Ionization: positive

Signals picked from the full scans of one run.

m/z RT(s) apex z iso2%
599.313 418 6.3e1 - -
186.960 419 4.9e1 - -
128.954 421 5.8e1 - -
141.959 421 5.3e1 - -
331.084 423 2.8e2 - -
527.159 425 2.0e2 1 -
294.223 427 6.5e1 - -
293.215 428 2.7e2 - -
710.373 428 2.2e2 1 -
713.374 428 8.7e1 - -
383.159 428 7.3e1 - -
266.063 428 6.4e1 - -
351.219 428 1.8e2 - -
364.138 428 1.7e2 1 -
195.140 428 1.2e2 1 -
275.203 429 4.2e2 1 -
385.158 429 5.7e1 - -
383.154 430 6.4e1 1 -
186.960 433 5.8e1 - -
527.155 436 1.2e2 - -
158.964 437 1.5e2 - -
130.968 437 6.7e1 - -
141.960 438 5.2e1 - -
130.970 438 6.8e1 - -
128.954 444 5.8e1 - -
113.966 446 6.6e1 - -
165.128 449 6.4e1 - -
323.086 449 5.5e1 - -
165.131 450 5.0e1 - -
385.173 453 8.7e1 - -
266.066 453 8.4e1 - -
714.405 453 3.4e2 1 -
277.220 453 1.8e2 1 -
195.140 453 1.8e2 - -
366.156 453 8.0e1 1 -
149.135 453 6.6e1 1 -
387.170 453 6.0e1 - -
353.235 454 1.8e2 - -
307.094 454 8.9e1 - -
612.301 454 5.8e1 - -
295.231 454 3.0e2 - -
719.414 454 4.8e1 - -
598.322 458 2.3e2 - -
599.325 459 1.5e2 1 -
601.333 459 6.9e1 - -
480.234 459 5.6e1 - -
179.143 459 4.1e2 1 2
161.133 459 3.2e2 1 -
279.094 459 1.3e2 - -
482.237 460 3.4e2 1 -
483.238 460 1.5e2 - -
197.156 460 1.4e2 - -
238.070 460 1.2e2 1 -
269.088 460 1.3e2 - -
271.088 460 8.6e1 - -
485.250 460 7.8e1 - -
279.097 461 1.3e2 1 -
130.969 469 6.5e1 - -
186.961 470 4.8e1 - -
141.961 471 5.0e1 - -
128.957 472 5.5e1 - -
257.227 472 5.7e1 - -
549.309 473 3.4e2 1 8
531.300 473 6.9e1 - -
301.256 474 9.2e1 - -
567.324 474 1.8e2 1 -
638.244 474 1.3e2 1 -
531.307 476 6.0e1 - -
186.963 484 5.5e1 - -
158.964 487 1.5e2 - -
113.966 487 7.0e1 - -
141.965 488 6.1e1 - -
113.966 492 6.7e1 - -
186.961 496 5.2e1 - -
141.961 497 5.5e1 - -
128.953 499 6.2e1 - -
186.960 506 6.3e1 - -
130.969 509 6.6e1 - -
141.961 513 5.3e1 - -
141.964 514 4.8e1 - -
141.963 524 6.0e1 - -
186.962 524 5.5e1 - -
128.955 533 6.1e1 - -
141.962 537 5.1e1 - -
474.258 540 7.5e1 - -
387.183 541 5.7e2 1 -
418.231 541 1.1e2 - -
409.166 541 7.8e1 - -
474.252 541 7.1e1 - -
105.072 541 6.7e1 - -
466.229 541 7.1e1 - -
432.242 542 8.1e1 1 -
404.214 542 5.2e1 - -
141.963 542 6.2e1 - -
121.067 542 6.1e1 - -
128.952 550 4.9e1 - -
141.963 551 5.8e1 - -
186.961 559 6.2e1 - -
141.960 562 5.3e1 - -
128.954 564 5.0e1 - -
186.959 566 4.9e1 1 -
158.964 571 1.3e2 - -
130.970 577 5.2e1 - -
128.954 589 5.7e1 - -
186.960 594 6.3e1 - -
130.969 597 6.1e1 - -
113.966 601 5.9e1 - -
186.962 603 5.9e1 - -
186.956 607 4.9e1 - -
353.274 610 1.1e2 - -
141.960 617 5.4e1 - -
476.279 617 6.6e1 - -
476.285 618 7.5e1 1 -
128.953 618 4.8e1 - -
158.961 619 1.0e2 - -
186.960 620 4.9e1 - -
141.965 623 6.2e1 - -
141.961 623 5.2e1 - -
731.289 626 5.3e1 - -
353.272 626 1.9e2 1 -
699.363 627 6.9e1 1 26
694.408 627 6.8e1 1 -
335.262 628 5.5e1 - -
141.963 629 6.4e1 - -
476.281 631 2.2e2 1 -
518.327 635 6.2e2 1 -
158.964 639 1.0e2 - -
520.293 641 9.3e1 - -
476.284 652 1.0e2 - -
277.220 653 1.4e2 - -
519.333 654 6.9e1 - -
186.963 655 5.3e1 - -
334.251 657 5.1e1 - -
505.257 658 6.2e1 - -
479.301 664 6.6e1 - -
186.964 665 4.9e1 - -
141.960 666 5.6e1 - -
522.303 674 1.5e2 - -
487.250 677 2.2e2 1 -
505.261 677 7.1e1 - -
333.246 677 2.3e2 - -
469.238 678 1.2e2 - -
141.960 679 4.8e1 - -
478.295 680 7.5e2 1 -
335.262 680 1.6e2 - -
522.326 683 1.9e2 - -
520.339 683 1.7e3 1 -
579.286 684 1.1e2 - -
353.273 688 1.8e2 - -
537.304 689 6.9e1 - -
354.281 689 5.6e1 - -
261.224 689 5.0e1 - -
141.965 689 5.4e1 - -
337.279 690 6.0e1 - -
522.301 697 1.5e2 - -
279.233 698 8.4e1 - -
353.275 700 9.5e1 - -
489.269 701 5.4e1 - -
141.966 703 5.7e1 - -
522.291 704 9.0e1 - -
496.346 704 6.1e1 - -
522.281 712 6.3e1 - -
528.411 712 6.0e1 - -
410.349 714 5.4e1 - -
484.385 715 1.0e2 - -
440.363 715 1.2e2 1 -
423.336 715 5.8e1 - -
498.402 715 5.2e1 - -
401.292 716 1.6e2 - -
357.268 716 1.3e2 1 -
379.305 716 1.1e2 - -
396.334 716 7.7e1 - -
380.333 716 7.5e1 - -
291.257 716 5.1e1 - -
366.322 716 7.8e1 - -
335.278 717 1.9e2 - -
366.327 717 7.4e1 - -
454.372 717 6.8e1 - -
141.967 717 5.6e1 - -
424.370 717 5.3e1 - -
357.265 717 1.1e2 - -
484.391 717 1.0e2 - -
445.316 717 9.4e1 - -
401.291 718 1.8e2 - -
579.299 718 5.4e1 - -
454.295 720 1.5e2 1 -
396.338 721 6.7e1 - -
141.963 722 5.3e1 - -
496.343 723 5.2e2 1 -
399.255 723 6.3e1 - -
410.355 727 5.9e1 - -
424.366 727 5.0e1 - -
399.258 727 4.9e1 - -
410.349 729 5.7e1 - -
380.333 730 6.1e1 - -
484.394 730 5.8e1 - -
415.305 730 5.2e1 - -
379.306 731 5.7e1 - -
141.960 731 5.0e1 - -
366.325 733 6.6e1 - -
335.277 733 9.2e1 - -
139.990 737 5.8e1 - -
158.967 741 5.3e1 - -
522.358 745 3.4e2 1 8
158.964 750 5.6e1 - -
184.988 750 5.0e1 - -
141.963 751 4.8e1 - -
139.990 758 6.9e1 - -
429.319 759 5.0e1 - -
337.280 762 1.0e2 - -
184.986 764 4.8e1 - -
429.326 765 6.5e1 - -
141.960 772 4.9e1 - -
429.322 773 6.2e1 - -
141.964 775 5.7e1 - -
184.988 776 4.9e1 - -
337.277 781 1.3e2 1 -
184.991 787 5.8e1 - -
417.246 789 5.4e1 - -
311.261 797 3.1e2 1 -
447.256 798 1.0e2 - -
139.991 798 7.4e1 - -
465.264 799 1.2e2 - -
337.280 802 9.6e1 - -
184.988 803 5.6e1 - -
539.193 803 5.7e1 - -
483.270 803 5.2e1 - -
483.278 804 5.1e1 - -
505.252 807 4.9e1 - -
447.253 809 8.1e1 - -
337.281 815 5.3e1 - -
184.988 816 5.4e1 - -
539.197 819 5.7e1 - -
312.265 822 5.3e1 - -
336.333 823 7.5e1 - -
465.268 823 7.2e1 - -
336.330 825 6.8e1 - -
111.521 827 5.3e1 - -
184.988 837 7.2e1 1 -
143.962 837 5.6e1 - -
111.522 838 5.0e1 - -
111.520 843 5.6e1 - -
352.326 845 8.7e1 1 -
279.234 846 3.0e2 1 -
335.157 846 1.3e2 - -
448.257 846 9.4e1 - -
505.255 846 8.3e1 1 -
465.264 847 3.7e2 1 -
270.097 848 9.2e1 - -
311.262 848 1.2e2 - -
539.196 849 1.1e2 - -
447.254 853 3.3e2 - -
270.101 854 8.5e1 - -
184.988 855 6.1e1 - -
143.965 857 5.2e1 - -
505.261 857 8.2e1 - -
466.265 858 8.2e1 - -
270.098 861 7.9e1 2 -
311.259 862 8.8e1 - -
184.990 862 5.8e1 - -
313.278 863 1.2e2 - -
505.255 865 7.8e1 - -
311.262 868 9.4e1 - -
182.967 873 5.0e1 - -
256.264 874 2.3e2 - -
541.199 874 6.4e1 - -
184.987 875 6.9e1 - -
539.197 877 8.6e1 - -
654.336 878 9.8e1 - -
637.309 879 5.7e2 1 11
659.289 880 7.0e1 - -
505.257 880 8.4e1 - -
466.268 882 7.0e1 - -
313.276 885 1.1e2 - -
448.258 885 6.1e1 - -
243.889 887 7.6e1 - -
541.206 888 5.3e1 - -
541.199 889 5.9e1 - -
282.283 889 3.0e2 - -
243.886 890 6.6e1 - -
283.283 890 6.0e1 - -
186.985 891 5.4e1 - -
337.171 898 1.4e2 1 55
336.336 899 6.0e1 - -
354.340 900 8.5e1 - -
186.985 903 5.4e1 - -
223.990 904 5.6e1 - -
308.303 905 1.0e2 - -
308.299 905 1.0e2 - -
143.963 905 9.9e1 - -
115.967 906 5.8e1 - -
507.272 907 5.8e1 - -
111.016 907 8.2e2 - -
141.980 907 1.0e2 - -
284.917 907 5.5e1 - -
111.523 908 1.5e2 - -
243.889 910 1.1e2 - -
182.966 910 8.1e1 - -
112.519 911 9.2e1 - -
507.268 911 5.7e1 - -
144.984 911 5.3e1 - -
112.016 913 4.2e2 - -
141.984 913 9.6e1 - -
223.989 913 6.6e1 - -
313.277 913 5.6e1 - -
115.968 913 5.8e1 - -
143.963 914 1.1e2 - -
100.013 914 7.1e1 - -
139.990 915 1.9e2 - -
184.987 915 1.1e2 - -
144.987 915 6.1e1 - -
113.017 915 9.3e1 - -
140.997 916 7.8e1 - -
101.073 916 6.3e1 - -
593.280 917 2.6e2 1 -
182.963 918 7.8e1 - -
186.984 918 5.0e1 - -
100.509 918 2.2e2 - -
182.966 920 7.7e1 - -
186.981 921 5.6e1 - -
141.983 923 9.9e1 - -
245.887 923 5.1e1 - -
334.314 924 9.1e1 1 14
140.996 932 6.5e1 - -
245.885 932 4.8e1 - -
243.887 933 9.6e1 - -
406.331 936 5.7e1 - -
223.992 938 4.9e1 - -
338.347 940 1.9e2 - -
184.987 940 8.3e1 1 49
406.334 940 7.1e1 - -
243.885 941 7.4e1 - -
384.352 941 5.9e1 - -
141.986 944 5.7e1 - -
354.202 946 6.6e1 - -
395.224 946 3.1e2 1 44
354.196 947 6.4e1 - -
182.966 947 5.9e1 - -
580.585 952 5.2e1 - -
243.893 954 6.5e1 - -
578.567 954 4.9e1 - -
143.964 954 6.3e1 - -
284.294 956 7.9e2 - -
285.302 956 1.8e2 1 -
144.985 957 6.7e1 - -
250.181 959 7.0e1 - -
111.520 959 4.9e1 - -
228.198 960 6.0e1 - -
367.287 960 5.4e1 - -
310.288 961 2.2e3 - -
311.313 961 1.2e3 1 -
293.288 961 2.4e2 1 -
310.738 961 1.5e2 - -
619.614 961 1.3e2 - -
310.815 961 8.4e1 - -
578.572 962 5.1e1 - -
243.889 963 5.2e1 - -
427.342 964 5.1e1 - -
566.574 964 5.1e1 - -
143.962 964 4.8e1 - -
383.319 965 7.8e1 - -
184.990 969 4.9e1 - -
319.303 970 3.4e2 1 -
268.234 970 6.7e1 - -
337.333 970 4.3e2 - -
338.341 970 1.0e2 1 -
290.213 970 7.3e1 - -
633.153 975 9.4e1 1 50
592.587 976 5.0e1 - -
338.342 979 6.3e1 - -
580.583 979 5.3e1 - -
338.348 984 5.1e1 - -
610.190 985 9.8e1 - -
611.192 987 6.7e1 1 -
144.985 990 8.9e1 - -
325.338 991 6.2e1 - -
324.329 991 2.2e2 - -
101.072 996 1.4e2 - -
413.269 999 9.4e2 1 5
391.287 999 6.2e2 1 -
803.549 999 2.2e2 - -
149.025 999 1.6e2 1 -
279.163 999 8.3e1 - -
393.304 1001 2.4e2 1 -
393.300 1001 2.3e2 1 -
451.387 1006 1.0e2 - -
536.167 1008 1.6e2 - -
538.164 1008 7.3e1 - -
698.662 1018 5.2e1 - -
339.332 1019 2.3e3 - -
376.323 1019 6.2e1 - -
675.678 1019 4.2e3 1 11
338.778 1019 1.6e3 - -
338.878 1019 1.6e3 - -
321.315 1019 6.2e2 1 -
338.619 1019 5.0e2 - -
406.329 1019 4.4e2 1 -
228.197 1019 2.3e2 - -
360.332 1019 8.4e1 - -
374.311 1019 6.6e1 - -
